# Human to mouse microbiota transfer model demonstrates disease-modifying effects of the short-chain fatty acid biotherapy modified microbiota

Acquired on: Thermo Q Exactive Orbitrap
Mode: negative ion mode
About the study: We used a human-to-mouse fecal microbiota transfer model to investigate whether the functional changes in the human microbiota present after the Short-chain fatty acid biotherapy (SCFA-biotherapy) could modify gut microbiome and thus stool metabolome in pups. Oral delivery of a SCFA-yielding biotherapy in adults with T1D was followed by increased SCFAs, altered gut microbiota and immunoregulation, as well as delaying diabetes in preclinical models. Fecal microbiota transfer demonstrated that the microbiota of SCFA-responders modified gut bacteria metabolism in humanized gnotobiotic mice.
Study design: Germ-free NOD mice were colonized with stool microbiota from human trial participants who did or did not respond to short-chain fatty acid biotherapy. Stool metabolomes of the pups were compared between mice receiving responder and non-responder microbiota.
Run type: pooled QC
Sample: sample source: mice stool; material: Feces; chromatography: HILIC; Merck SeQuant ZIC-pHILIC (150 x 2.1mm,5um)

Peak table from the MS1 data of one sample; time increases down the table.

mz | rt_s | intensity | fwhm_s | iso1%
253.0705 | 362 | 2.1e6 | 84 | -
250.0720 | 362 | 1.4e6 | 17 | -
285.0611 | 362 | 1.2e6 | 11 | -
238.0718 | 362 | 1.1e6 | 37 | -
243.0513 | 362 | 1.0e6 | 8 | -
198.0770 | 362 | 1.0e6 | 78 | -
259.0826 | 362 | 8.1e5 | 31 | -
299.1492 | 362 | 8.0e5 | 10 | -
341.0873 | 362 | 7.7e5 | 33 | -
213.0768 | 362 | 7.2e5 | 43 | -
255.0874 | 362 | 6.3e5 | 34 | -
262.0722 | 362 | 5.9e5 | 17 | -
102.0640 | 362 | 5.6e5 | 31 | -
285.0977 | 362 | 5.5e5 | 24 | -
297.0613 | 362 | 5.5e5 | 70 | -
193.0172 | 362 | 5.0e5 | 11 | -
212.0564 | 362 | 4.5e5 | 39 | -
127.0763 | 362 | 4.4e5 | 13 | -
137.0243 | 362 | 4.1e5 | 22 | -
263.0707 | 362 | 4.1e5 | 14 | -
394.1140 | 362 | 3.9e5 | 61 | -
197.0819 | 362 | 3.7e5 | 33 | -
155.0349 | 362 | 3.6e5 | 25 | -
315.1441 | 362 | 3.5e5 | 18 | -
301.0924 | 362 | 3.4e5 | 18 | -
326.1238 | 362 | 3.4e5 | 15 | -
233.0930 | 362 | 3.3e5 | 25 | -
233.0460 | 362 | 3.2e5 | 13 | -
340.1036 | 362 | 3.1e5 | 26 | -
101.0243 | 362 | 2.9e5 | 43 | -
396.1288 | 362 | 2.8e5 | 32 | -
237.0404 | 362 | 2.9e6 | 13 | 11
295.0820 | 362 | 2.4e6 | 15 | 14
256.0649 | 362 | 2.3e6 | 10 | -
187.0610 | 362 | 1.8e6 | 20 | -
231.1346 | 362 | 1.2e6 | 81 | -
241.0717 | 362 | 1.1e6 | 90 | -
203.0560 | 362 | 1.1e6 | 25 | -
217.0717 | 362 | 1.0e6 | 44 | -
211.0612 | 362 | 8.6e5 | 34 | -
217.1081 | 362 | 8.0e5 | 19 | -
114.0559 | 362 | 6.6e5 | 15 | -
242.0664 | 362 | 6.0e5 | 37 | -
282.0976 | 362 | 5.4e5 | 23 | -
183.0662 | 362 | 4.8e5 | 54 | -
161.0818 | 362 | 4.7e5 | 50 | -
123.0450 | 362 | 4.7e5 | 43 | -
248.0582 | 362 | 4.6e5 | 11 | -
183.0298 | 362 | 3.9e5 | 20 | -
284.0774 | 362 | 3.8e5 | 37 | -
287.1278 | 362 | 3.7e5 | 46 | -
141.0557 | 362 | 3.6e5 | 24 | -
354.1192 | 362 | 3.5e5 | 16 | -
305.0869 | 362 | 3.3e5 | 32 | -
368.1341 | 362 | 3.2e5 | 18 | -
331.1512 | 362 | 3.0e5 | 22 | -
340.1394 | 362 | 2.7e5 | 14 | -
186.0770 | 363 | 1.5e6 | 19 | -
199.0611 | 363 | 1.4e6 | 40 | -
304.1334 | 363 | 8.4e5 | 10 | -
226.0718 | 363 | 8.1e5 | 45 | -
189.0767 | 363 | 7.5e5 | 37 | -
260.1138 | 363 | 7.0e5 | 26 | -
365.1351 | 363 | 6.5e5 | 15 | -
259.1300 | 363 | 5.3e5 | 13 | -
164.0352 | 363 | 4.8e5 | 13 | -
207.0667 | 363 | 4.4e5 | 64 | -
174.0229 | 363 | 3.7e5 | 7 | -
188.0927 | 363 | 3.5e5 | 54 | -
252.1354 | 363 | 3.4e5 | 16 | -
168.0665 | 363 | 2.9e5 | 29 | -
272.1613 | 363 | 2.9e5 | 23 | -
229.1082 | 363 | 2.8e5 | 30 | -
245.0668 | 364 | 1.2e6 | 52 | -
347.1359 | 364 | 1.2e6 | 14 | -
151.0399 | 364 | 7.5e5 | 31 | -
192.0666 | 364 | 6.0e5 | 16 | -
144.0454 | 364 | 5.4e5 | 55 | -
393.0824 | 364 | 4.9e5 | 38 | -
202.0179 | 364 | 4.7e5 | 15 | -
380.0990 | 364 | 3.4e5 | 21 | -
237.0877 | 364 | 2.9e5 | 8 | -
191.0563 | 364 | 2.8e5 | 18 | -
311.1254 | 364 | 2.8e5 | 5 | -
287.0774 | 365 | 1.6e6 | 37 | -
303.0721 | 365 | 3.2e5 | 17 | -
311.1036 | 365 | 3.2e5 | 28 | -
169.0981 | 365 | 2.8e5 | 23 | -
247.1191 | 366 | 8.1e5 | 25 | -
173.0453 | 366 | 6.4e5 | 36 | -
137.0606 | 366 | 4.4e5 | 28 | -
315.0716 | 366 | 3.4e5 | 33 | -
91.0219 | 366 | 3.1e5 | 32 | -
164.0716 | 366 | 2.8e5 | 15 | -
389.1241 | 366 | 2.8e5 | 9 | -
315.1238 | 367 | 1.9e6 | 48 | -
221.0454 | 367 | 1.1e6 | 37 | -
220.0615 | 367 | 7.4e5 | 56 | -
150.0559 | 367 | 3.1e5 | 33 | -
247.0823 | 367 | 2.9e5 | 46 | -
343.1030 | 368 | 7.7e5 | 48 | -
138.0195 | 369 | 3.9e5 | 45 | -
184.0613 | 370 | 2.0e6 | 81 | -
201.1243 | 370 | 1.8e6 | 96 | -
310.0924 | 370 | 1.1e6 | 51 | -
188.0352 | 370 | 4.1e5 | 31 | -
161.0454 | 370 | 2.8e5 | 36 | -
121.0294 | 371 | 2.0e6 | 38 | -
100.9855 | 372 | 1.9e6 | 145 | -
194.0465 | 372 | 4.4e5 | 44 | -
316.1269 | 372 | 3.6e5 | 32 | -
149.0277 | 372 | 1.2e6 | 58 | -
170.0821 | 372 | 3.9e5 | 43 | -
269.0152 | 372 | 3.5e5 | 11 | -
282.0616 | 373 | 1.1e6 | 34 | -
144.9753 | 373 | 8.2e5 | 120 | -
353.0491 | 373 | 5.9e5 | 28 | -
415.1871 | 376 | 3.7e5 | 23 | -
125.0355 | 377 | 2.2e6 | 79 | 5
305.0435 | 377 | 2.9e5 | 23 | -
176.0389 | 381 | 4.6e5 | 61 | -
222.0885 | 381 | 2.9e5 | 38 | -
242.2206 | 381 | 2.9e5 | 67 | -
116.0716 | 386 | 3.3e5 | 104 | -
94.9805 | 390 | 1.4e6 | 9 | -
108.9961 | 401 | 4.3e5 | 78 | -
87.0450 | 404 | 2.5e6 | 4 | -
106.0409 | 416 | 1.9e6 | 4 | -
87.0453 | 423 | 2.8e6 | 5 | -
87.0453 | 427 | 2.7e6 | 4 | -
94.9805 | 433 | 1.5e6 | 43 | -
496.2681 | 437 | 4.0e5 | 28 | -
135.9708 | 438 | 1.6e6 | 22 | -
217.1192 | 439 | 3.1e5 | 85 | -
284.2677 | 442 | 3.4e5 | 32 | -
157.1232 | 444 | 4.2e5 | 51 | -
264.1386 | 445 | 2.7e5 | 8 | -
594.2784 | 446 | 3.0e5 | 5 | -
571.2877 | 447 | 3.3e5 | 25 | -
194.9968 | 447 | 2.8e5 | 27 | -
143.1076 | 448 | 7.8e5 | 35 | -
809.4669 | 448 | 2.9e5 | 16 | -
94.9805 | 449 | 1.7e6 | 16 | -
227.2015 | 449 | 1.6e6 | 52 | -
482.2521 | 449 | 8.1e5 | 22 | -
107.0362 | 449 | 5.9e5 | 6 | -
109.0406 | 449 | 5.3e5 | 9 | -
145.0508 | 449 | 4.9e5 | 26 | -
91.0300 | 449 | 2.8e5 | 12 | -
293.1757 | 449 | 2.7e6 | 52 | -
239.1400 | 449 | 3.8e5 | 17 | -
155.1077 | 449 | 3.7e5 | 16 | -
315.0986 | 449 | 3.2e5 | 14 | -
525.1757 | 449 | 3.1e5 | 5 | -
150.9892 | 449 | 3.0e5 | 67 | -
489.3030 | 449 | 2.7e5 | 11 | -
323.6261 | 450 | 1.4e6 | 24 | -
283.2643 | 450 | 1.3e6 | 66 | -
515.3280 | 450 | 5.0e5 | 10 | -
130.9311 | 450 | 3.8e5 | 10 | -
301.1437 | 451 | 7.7e5 | 11 | -
255.0552 | 451 | 6.7e5 | 5 | -
649.3453 | 451 | 6.1e5 | 11 | -
261.1273 | 451 | 4.4e5 | 5 | -
324.1319 | 452 | 2.6e6 | 12 | 52
157.0867 | 452 | 1.2e6 | 5 | -
316.6344 | 452 | 1.2e6 | 10 | -
115.0762 | 452 | 1.1e6 | 6 | -
243.1709 | 452 | 1.0e6 | 6 | -
487.3059 | 452 | 1.0e6 | 13 | -
410.2290 | 452 | 9.6e5 | 5 | -
911.4974 | 452 | 9.1e5 | 6 | -
258.0850 | 452 | 8.8e5 | 15 | -
170.9755 | 452 | 8.3e5 | 6 | -
296.1631 | 452 | 8.0e5 | 5 | -
330.1342 | 452 | 6.7e5 | 5 | -
294.1792 | 452 | 6.4e5 | 43 | -
503.3359 | 453 | 2.5e6 | 14 | 30
514.3259 | 453 | 2.3e6 | 15 | -
116.9343 | 453 | 2.0e6 | 9 | -
281.1299 | 453 | 1.9e6 | 15 | 31
621.2658 | 453 | 1.6e6 | 5 | -
164.0477 | 453 | 1.4e6 | 4 | -
125.8996 | 453 | 1.3e6 | 4 | -
583.2900 | 453 | 1.2e6 | 5 | -
591.3176 | 453 | 1.1e6 | 6 | -
551.2384 | 453 | 1.0e6 | 5 | -
494.6959 | 453 | 1.0e6 | 4 | -
367.2121 | 453 | 9.0e5 | 5 | -
287.1282 | 453 | 8.2e5 | 5 | -
455.1014 | 453 | 7.4e5 | 4 | -
267.1336 | 453 | 6.6e5 | 7 | -
360.1093 | 453 | 6.3e5 | 3 | -
163.0398 | 453 | 5.6e5 | 5 | -
211.1338 | 453 | 5.2e5 | 7 | -
327.0868 | 453 | 5.1e5 | 5 | -
295.1553 | 454 | 2.5e6 | 8 | -
465.3215 | 454 | 2.0e6 | 6 | -
264.1385 | 454 | 2.0e6 | 4 | -
349.1407 | 454 | 2.0e6 | 10 | -
273.1704 | 454 | 1.9e6 | 9 | -
409.2223 | 454 | 1.8e6 | 9 | -
379.2121 | 454 | 1.7e6 | 5 | -
941.5087 | 454 | 1.7e6 | 6 | 70
318.1425 | 454 | 1.3e6 | 5 | -
425.2899 | 454 | 1.3e6 | 4 | -
225.1130 | 454 | 1.3e6 | 4 | -
294.1491 | 454 | 1.2e6 | 5 | -
485.3266 | 454 | 1.0e6 | 15 | -
300.1400 | 454 | 9.4e5 | 4 | -
341.1960 | 454 | 8.7e5 | 4 | -
91.0218 | 454 | 5.8e5 | 5 | -
265.0369 | 454 | 5.5e5 | 5 | -
327.0515 | 454 | 5.5e5 | 6 | -
123.9019 | 455 | 2.2e6 | 7 | -
581.2775 | 455 | 2.1e6 | 10 | -
317.6403 | 455 | 1.7e6 | 5 | -
385.2350 | 455 | 1.7e6 | 5 | -
493.1611 | 455 | 1.5e6 | 7 | -
154.0872 | 455 | 1.4e6 | 9 | -
471.2413 | 456 | 2.6e6 | 10 | -
141.0193 | 457 | 2.9e6 | 8 | -
277.1220 | 457 | 2.6e6 | 8 | -
313.0925 | 457 | 2.5e6 | 9 | -
336.1083 | 457 | 2.4e6 | 9 | -
283.0955 | 457 | 2.1e6 | 5 | -
552.2658 | 457 | 2.1e6 | 8 | -
224.6087 | 457 | 2.0e6 | 7 | -
263.0706 | 457 | 2.0e6 | 9 | -
351.0386 | 457 | 2.0e6 | 9 | -
241.0982 | 457 | 1.9e6 | 5 | -
271.1297 | 457 | 1.8e6 | 8 | -
347.1145 | 457 | 1.5e6 | 5 | -
376.1036 | 458 | 2.7e6 | 7 | -
283.0819 | 458 | 2.6e6 | 8 | -
304.0835 | 458 | 2.5e6 | 6 | -
337.0926 | 458 | 2.4e6 | 8 | -
222.0769 | 458 | 2.4e6 | 12 | -
244.0825 | 458 | 2.3e6 | 9 | -
248.0571 | 458 | 2.3e6 | 9 | -
201.0767 | 458 | 2.3e6 | 7 | -
272.1613 | 458 | 2.2e6 | 7 | -
394.1136 | 458 | 2.2e6 | 7 | -
153.0557 | 458 | 2.1e6 | 10 | -
171.0662 | 458 | 2.1e6 | 8 | -
266.0669 | 458 | 2.0e6 | 6 | -
262.0722 | 458 | 2.0e6 | 9 | -
250.1074 | 458 | 1.9e6 | 7 | -
348.1087 | 458 | 1.9e6 | 8 | -
385.1135 | 458 | 1.8e6 | 8 | -
157.0506 | 458 | 1.7e6 | 7 | -
289.0632 | 458 | 1.7e6 | 19 | -
233.0927 | 458 | 1.7e6 | 5 | -
343.0827 | 458 | 1.6e6 | 9 | -
233.0446 | 458 | 1.6e6 | 8 | -
309.0977 | 458 | 1.5e6 | 10 | -
309.0617 | 458 | 1.4e6 | 10 | -
297.0618 | 458 | 1.4e6 | 13 | -
364.1034 | 458 | 1.4e6 | 12 | -
259.1302 | 458 | 1.4e6 | 7 | -
283.0466 | 458 | 1.3e6 | 10 | -
340.1396 | 458 | 1.2e6 | 11 | -
334.0931 | 458 | 2.8e6 | 8 | -
128.0352 | 458 | 2.8e6 | 9 | -
377.1965 | 458 | 2.7e6 | 10 | -
377.0872 | 458 | 2.7e6 | 7 | -
353.0872 | 458 | 2.7e6 | 9 | -
278.1032 | 458 | 2.5e6 | 6 | -
255.0875 | 458 | 2.5e6 | 8 | -
233.1035 | 458 | 2.4e6 | 6 | -
200.0927 | 458 | 2.4e6 | 18 | -
393.1935 | 458 | 2.4e6 | 11 | -
178.0409 | 458 | 2.4e6 | 8 | -
300.1088 | 458 | 2.3e6 | 8 | -
167.0714 | 458 | 2.3e6 | 7 | -
213.0408 | 458 | 2.2e6 | 12 | -
423.1761 | 458 | 2.1e6 | 9 | -
170.0823 | 458 | 2.1e6 | 7 | -
327.2172 | 458 | 2.1e6 | 5 | -
306.0981 | 458 | 2.1e6 | 9 | -
351.2173 | 458 | 2.1e6 | 9 | -
247.0822 | 458 | 2.0e6 | 16 | -
137.0242 | 458 | 1.9e6 | 11 | -
393.1666 | 458 | 1.9e6 | 7 | -
183.0661 | 458 | 1.9e6 | 9 | -
228.0510 | 458 | 1.9e6 | 8 | -
265.0715 | 458 | 1.9e6 | 9 | -
226.1086 | 458 | 1.8e6 | 9 | -
361.1615 | 458 | 1.8e6 | 8 | -
215.1398 | 458 | 1.8e6 | 9 | -
265.1441 | 458 | 1.7e6 | 10 | -
235.0615 | 458 | 1.7e6 | 10 | -
221.0930 | 458 | 1.7e6 | 9 | -
350.1243 | 458 | 1.6e6 | 11 | -
357.1918 | 458 | 1.6e6 | 8 | -
261.0875 | 458 | 1.6e6 | 11 | -
229.1082 | 458 | 1.6e6 | 13 | -
141.0556 | 458 | 1.6e6 | 11 | -
411.2386 | 458 | 1.5e6 | 8 | -
246.0985 | 458 | 1.5e6 | 7 | -
257.1027 | 458 | 1.5e6 | 6 | -
200.0564 | 458 | 1.4e6 | 8 | -
219.0673 | 458 | 1.4e6 | 7 | -
183.0299 | 458 | 1.4e6 | 14 | -
221.0658 | 458 | 1.3e6 | 7 | -
365.0859 | 458 | 1.2e6 | 14 | -
339.0720 | 458 | 1.2e6 | 15 | -
349.0923 | 458 | 1.2e6 | 9 | -
312.1083 | 459 | 2.9e6 | 7 | -
379.2485 | 459 | 2.9e6 | 7 | -
214.0721 | 459 | 2.9e6 | 11 | -
320.0775 | 459 | 2.8e6 | 6 | -
389.1917 | 459 | 2.7e6 | 6 | -
305.0879 | 459 | 2.7e6 | 31 | -
256.0827 | 459 | 2.6e6 | 12 | -
357.2146 | 459 | 2.6e6 | 5 | -
139.0401 | 459 | 2.5e6 | 7 | -
353.1715 | 459 | 2.5e6 | 7 | -
209.0457 | 459 | 2.4e6 | 10 | -
363.1797 | 459 | 2.4e6 | 5 | -
165.0668 | 459 | 2.3e6 | 4 | -
251.1129 | 459 | 2.3e6 | 9 | -
365.1354 | 459 | 2.3e6 | 7 | -
145.0506 | 459 | 2.3e6 | 11 | -
396.1285 | 459 | 2.2e6 | 8 | -
189.0767 | 459 | 2.2e6 | 9 | -
182.0458 | 459 | 2.2e6 | 6 | -
236.0915 | 459 | 2.2e6 | 8 | -
202.0179 | 459 | 2.2e6 | 11 | -
203.0835 | 459 | 2.2e6 | 7 | -
350.1717 | 459 | 2.2e6 | 5 | -
235.0821 | 459 | 2.2e6 | 11 | -
167.0350 | 459 | 2.1e6 | 7 | -
349.2013 | 459 | 2.1e6 | 8 | -
491.2857 | 459 | 2.1e6 | 8 | -
364.1861 | 459 | 2.1e6 | 7 | -
258.0983 | 459 | 2.1e6 | 7 | -
345.0981 | 459 | 2.0e6 | 9 | -
276.0875 | 459 | 2.0e6 | 9 | -
280.1182 | 459 | 1.9e6 | 6 | -
183.0775 | 459 | 1.9e6 | 6 | -
352.1040 | 459 | 1.9e6 | 9 | -
545.1286 | 459 | 1.8e6 | 6 | -
280.0593 | 459 | 1.8e6 | 6 | -
266.1031 | 459 | 1.8e6 | 7 | -
192.0668 | 459 | 1.8e6 | 7 | -
330.2033 | 459 | 1.7e6 | 8 | -
539.2502 | 459 | 1.7e6 | 5 | -
213.0874 | 459 | 1.6e6 | 9 | -
126.0559 | 459 | 1.6e6 | 9 | -
322.0934 | 459 | 1.6e6 | 10 | -
338.0886 | 459 | 1.5e6 | 8 | -
279.1354 | 459 | 1.5e6 | 9 | -
131.0349 | 459 | 1.5e6 | 7 | -
339.1075 | 459 | 1.4e6 | 6 | -
281.1143 | 459 | 1.3e6 | 6 | -
450.2242 | 459 | 1.2e6 | 7 | -
161.0818 | 460 | 2.9e6 | 9 | -
209.0820 | 460 | 2.9e6 | 9 | -
210.0408 | 460 | 2.9e6 | 8 | -
240.0878 | 460 | 2.8e6 | 13 | -
367.1026 | 460 | 2.6e6 | 11 | -
144.0665 | 460 | 2.5e6 | 10 | -
265.1194 | 460 | 2.5e6 | 7 | -
247.1187 | 460 | 2.4e6 | 12 | -
260.1140 | 460 | 2.4e6 | 9 | -
303.0723 | 460 | 2.3e6 | 10 | -
367.2122 | 460 | 2.3e6 | 8 | -
609.1451 | 460 | 2.3e6 | 36 | -
223.1086 | 460 | 2.3e6 | 10 | -
261.1131 | 460 | 2.2e6 | 7 | -
289.1658 | 460 | 2.2e6 | 22 | -
225.0405 | 460 | 2.1e6 | 11 | -
379.1030 | 460 | 2.1e6 | 8 | -
212.0926 | 460 | 2.0e6 | 8 | -
302.1720 | 460 | 2.0e6 | 7 | -
211.0812 | 460 | 1.9e6 | 8 | -
292.0830 | 460 | 1.9e6 | 11 | -
235.0278 | 460 | 1.9e6 | 12 | -
284.0781 | 460 | 1.8e6 | 9 | -
197.0930 | 460 | 1.8e6 | 11 | -
221.0122 | 460 | 1.8e6 | 8 | -
299.0758 | 460 | 1.7e6 | 16 | -
123.0451 | 460 | 1.7e6 | 13 | -
338.1242 | 460 | 1.7e6 | 14 | -
326.1240 | 460 | 1.6e6 | 6 | -
217.1084 | 460 | 1.6e6 | 11 | -
357.0803 | 460 | 1.5e6 | 8 | -
475.1285 | 460 | 1.5e6 | 9 | -
301.0560 | 460 | 1.5e6 | 9 | -
281.1393 | 460 | 1.4e6 | 5 | -
306.1571 | 460 | 1.3e6 | 8 | -
233.0668 | 461 | 2.8e6 | 13 | -
355.1030 | 461 | 2.5e6 | 9 | -
155.0349 | 461 | 2.0e6 | 11 | -
255.0513 | 461 | 1.9e6 | 12 | -
277.0716 | 461 | 1.8e6 | 17 | -
216.0778 | 461 | 1.7e6 | 6 | -
320.1341 | 461 | 1.5e6 | 6 | -
259.1186 | 461 | 1.4e6 | 5 | -
